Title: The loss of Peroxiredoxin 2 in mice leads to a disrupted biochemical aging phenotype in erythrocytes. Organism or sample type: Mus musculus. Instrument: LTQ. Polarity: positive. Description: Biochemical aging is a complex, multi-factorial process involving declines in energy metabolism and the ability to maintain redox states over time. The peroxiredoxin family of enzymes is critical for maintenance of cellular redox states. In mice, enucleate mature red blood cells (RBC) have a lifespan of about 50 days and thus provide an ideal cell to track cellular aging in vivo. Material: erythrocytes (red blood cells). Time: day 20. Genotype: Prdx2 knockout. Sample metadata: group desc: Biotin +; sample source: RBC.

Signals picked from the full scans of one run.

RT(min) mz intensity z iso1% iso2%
5.14 312.3 3.0e4 - - -
5.14 379.3 2.9e4 - - -
5.14 159.1 2.7e4 - - -
5.14 543.2 2.6e4 - - -
5.14 748.4 2.5e4 - - -
5.14 533.4 2.5e4 - - -
5.14 723.5 2.2e4 - - -
5.14 482.2 2.1e4 - - -
5.14 422.2 2.1e4 - - -
5.14 566.2 2.0e4 - - -
5.14 825.1 1.9e4 - - -
5.14 801.7 1.7e4 - - -
5.14 631.4 1.6e4 - - -
5.14 718.4 1.6e4 - - -
5.14 831.0 1.6e4 - - -
5.14 495.1 1.5e4 - - -
5.14 457.4 1.4e4 - - -
5.14 497.5 1.4e4 - - -
5.14 545.2 1.3e4 - - -
5.14 525.2 1.2e4 - - -
5.14 452.2 1.2e4 - - -
5.14 580.8 1.1e4 - - -
5.14 861.1 1.0e4 - - -
5.14 142.3 9.7e3 - - -
5.14 306.1 5.1e4 - - -
5.14 430.5 4.9e4 - - -
5.14 784.7 3.7e4 - - -
5.14 307.2 3.5e4 - - -
5.14 274.1 3.3e4 - - -
5.14 609.8 3.2e4 - - -
5.14 271.2 3.1e4 - - -
5.14 221.1 3.0e4 - - -
5.14 532.6 2.9e4 - - -
5.14 374.3 2.4e4 - - -
5.14 780.5 2.4e4 - - -
5.14 475.5 2.3e4 - - -
5.14 681.7 2.2e4 - - -
5.14 381.5 2.0e4 - - -
5.14 728.6 2.0e4 1 68 -
5.14 578.3 1.9e4 - - -
5.14 752.4 1.4e4 - - -
5.14 554.7 1.3e4 - - -
5.14 471.4 1.2e4 - - -
5.14 513.8 1.2e4 - - -
5.14 458.0 1.1e4 - - -
5.14 555.3 1.1e4 - - -
5.14 509.1 1.1e4 - - -
5.14 581.4 8.8e3 - - -
5.15 387.2 5.9e4 - - -
5.15 258.1 5.0e4 - - -
5.15 778.4 2.9e4 - - -
5.15 464.2 2.8e4 - - -
5.15 828.6 2.7e4 - - -
5.15 782.7 2.0e4 - - -
5.15 734.3 1.8e4 - - -
5.15 527.6 1.5e4 - - -
5.15 584.4 1.2e4 - - -
5.16 542.1 5.9e4 - - -
5.16 364.1 5.5e4 - - -
5.16 363.2 5.5e4 - - -
5.16 292.2 5.0e4 - - -
5.16 695.4 5.0e4 - - -
5.16 329.2 4.5e4 - - -
5.16 319.2 3.7e4 - - -
5.16 350.1 3.1e4 - - -
5.16 556.3 3.0e4 1 46 -
5.16 586.3 2.6e4 - - -
5.16 719.5 2.1e4 1 65 -
5.16 494.3 2.0e4 - - -
5.16 481.2 2.0e4 - - -
5.16 518.4 1.9e4 - - -
5.16 592.3 1.8e4 - - -
5.16 486.2 1.7e4 - - -
5.16 593.5 1.6e4 - - -
5.16 674.1 1.4e4 - - -
5.16 881.7 1.2e4 - - -
5.16 320.0 4.6e4 - - -
5.16 478.8 4.5e4 - - -
5.16 275.2 3.7e4 - - -
5.16 536.3 3.6e4 - - -
5.16 702.3 3.4e4 - - -
5.16 323.3 3.1e4 - - -
5.16 407.9 3.1e4 - - -
5.16 540.7 2.7e4 - - -
5.16 645.0 2.6e4 - - -
5.16 670.9 2.3e4 - - -
5.16 506.1 2.2e4 - - -
5.17 244.1 6.1e4 - - -
5.17 288.1 5.1e4 - - -
5.17 504.4 4.8e4 - - -
5.17 676.9 4.5e4 - - -
5.17 616.3 4.5e4 - - -
5.17 672.3 4.3e4 - - -
5.17 536.0 3.5e4 - - -
5.17 784.3 3.4e4 - - -
5.17 677.8 3.2e4 - - -
5.17 403.3 3.1e4 - - -
5.17 621.4 3.1e4 - - -
5.17 795.4 2.4e4 - - -
5.17 787.3 1.8e4 - - -
5.17 587.2 1.8e4 - - -
5.17 716.4 1.7e4 - - -
5.17 697.1 1.6e4 - - -
5.17 351.2 4.2e4 - - -
5.17 317.2 3.2e4 - - -
5.17 526.2 3.2e4 - - -
5.17 776.3 2.5e4 - - -
5.17 754.3 2.0e4 - - -
5.18 888.3 1.5e4 - - -
5.18 469.0 1.0e4 - - -
5.19 207.0 5.6e4 - - -
5.19 540.2 2.7e4 - - -
5.19 722.5 2.5e4 - - -
5.19 777.3 2.2e4 - - -
5.19 875.2 8.8e3 - - -
5.19 390.3 6.2e4 - - -
5.19 340.2 4.4e4 - - -
5.19 779.3 3.4e4 - - -
5.19 405.3 3.1e4 - - -
5.19 370.4 3.0e4 - - -
5.19 461.1 3.0e4 - - -
5.19 421.4 2.6e4 - - -
5.19 850.5 2.2e4 - - -
5.19 766.3 2.1e4 - - -
5.19 742.5 1.7e4 - - -
5.19 704.3 1.5e4 - - -
5.19 515.6 1.4e4 - - -
5.19 870.6 1.3e4 - - -
5.19 796.3 1.1e4 - - -
5.20 806.5 6.2e4 - - -
5.20 465.9 5.9e4 - - -
5.20 369.3 4.6e4 - - -
5.20 808.6 3.7e4 - - -
5.20 489.6 3.7e4 - - -
5.20 781.3 3.6e4 - - -
5.20 457.1 3.3e4 - - -
5.20 650.4 3.2e4 - - -
5.20 814.5 2.8e4 - - -
5.20 482.9 2.7e4 - - -
5.20 508.9 1.8e4 - - -
5.20 146.3 1.6e4 - - -
5.20 658.6 1.5e4 - - -
5.20 118.9 1.5e4 - - -
5.20 801.6 1.5e4 - - -
5.20 514.3 1.5e4 - - -
5.20 707.1 1.5e4 - - -
5.21 763.3 5.6e4 - - -
5.21 321.3 4.8e4 - - -
5.21 764.8 3.1e4 1 33 -
5.21 372.2 2.9e4 - - -
5.21 735.1 2.4e4 - - -
5.21 605.8 2.3e4 - - -
5.21 364.4 2.2e4 - - -
5.21 490.3 2.0e4 - - -
5.21 459.9 1.7e4 - - -
5.21 508.1 1.7e4 - - -
5.21 690.0 1.6e4 - - -
5.21 117.2 1.6e4 - - -
5.21 444.0 1.3e4 - - -
5.21 235.2 6.3e4 - - -
5.21 237.2 2.9e4 - - -
5.21 281.2 2.8e4 - - -
5.21 250.1 2.1e4 - - -
5.21 496.3 1.9e4 - - -
5.21 194.4 1.6e4 - - -
5.21 683.8 1.6e4 - - -
5.21 573.6 1.5e4 - - -
5.21 662.0 1.2e4 - - -
5.21 603.3 1.0e4 - - -
5.22 366.4 4.4e4 - - -
5.22 408.4 3.5e4 - - -
5.22 679.5 2.9e4 - - -
5.22 371.2 2.6e4 - - -
5.22 755.4 2.2e4 - - -
5.22 720.4 2.1e4 - - -
5.22 725.1 1.8e4 - - -
5.22 525.2 1.6e4 - - -
5.22 652.5 1.4e4 - - -
5.22 685.0 1.2e4 - - -
5.22 565.4 1.2e4 - - -
5.22 886.7 9.4e3 - - -
5.23 856.1 4.3e4 - - -
5.23 760.4 4.0e4 - - -
5.23 224.1 3.8e4 - - -
5.23 329.3 3.4e4 - - -
5.23 772.4 2.3e4 - - -
5.23 715.2 2.1e4 - - -
5.23 613.8 1.8e4 - - -
5.23 449.2 1.7e4 - - -
5.23 451.4 1.5e4 - - -
5.23 762.4 1.5e4 - - -
5.23 238.3 1.3e4 - - -
5.23 798.6 1.3e4 - - -
5.23 495.5 1.1e4 - - -
5.23 291.3 5.7e4 - - -
5.23 410.3 5.2e4 - - -
5.23 297.3 5.1e4 - - -
5.23 407.1 3.1e4 - - -
5.23 807.2 2.6e4 - - -
5.23 137.1 2.3e4 - - -
